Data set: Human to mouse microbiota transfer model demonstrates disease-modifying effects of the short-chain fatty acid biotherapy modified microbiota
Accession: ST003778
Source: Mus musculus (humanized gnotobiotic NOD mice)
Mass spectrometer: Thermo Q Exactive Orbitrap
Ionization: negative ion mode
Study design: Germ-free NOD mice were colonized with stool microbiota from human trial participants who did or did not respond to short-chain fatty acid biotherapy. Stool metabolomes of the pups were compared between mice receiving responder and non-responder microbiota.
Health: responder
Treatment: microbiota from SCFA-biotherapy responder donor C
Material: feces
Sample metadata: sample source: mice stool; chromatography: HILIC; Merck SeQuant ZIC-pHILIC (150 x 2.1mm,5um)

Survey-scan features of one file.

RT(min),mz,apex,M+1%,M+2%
0.29,107.036,2.6e5,-,-
2.14,106.041,1.2e6,6,-
2.59,107.036,2.4e5,-,-
2.76,106.041,1.2e6,-,-
2.92,487.305,9.2e5,28,34
2.92,713.473,3.0e5,30,38
3.03,451.844,3.3e5,-,-
3.03,693.471,2.6e5,-,-
3.05,462.757,1.5e6,82,-
3.05,1019.502,4.4e5,50,-
3.05,742.534,3.5e5,-,-
3.05,951.529,2.6e5,-,-
3.05,632.493,2.6e5,-,-
3.05,950.523,2.6e5,-,-
3.05,446.764,2.5e5,-,-
3.06,865.500,2.6e6,54,-
3.06,923.504,2.6e6,-,-
3.06,486.256,1.3e6,64,-
3.06,925.515,9.1e5,-,-
3.06,450.254,5.9e5,-,-
3.06,746.506,3.2e5,-,-
3.06,443.344,3.2e5,68,-
3.08,739.508,2.0e6,-,-
3.08,326.225,1.8e6,-,-
3.08,817.501,5.8e5,-,-
3.08,899.504,4.2e5,-,-
3.08,447.269,3.6e5,-,-
3.08,485.750,3.0e5,-,-
3.08,387.156,3.0e5,-,-
3.09,509.249,2.2e6,58,-
3.09,492.322,2.0e6,-,-
3.09,949.518,5.5e5,-,-
3.09,510.756,4.4e5,-,-
3.09,285.214,4.3e5,-,-
3.09,436.238,3.8e5,60,-
3.09,871.472,3.6e5,-,-
3.09,691.492,2.5e5,-,-
3.11,573.451,2.5e6,-,-
3.11,449.247,2.3e6,-,-
3.11,924.507,1.5e6,-,-
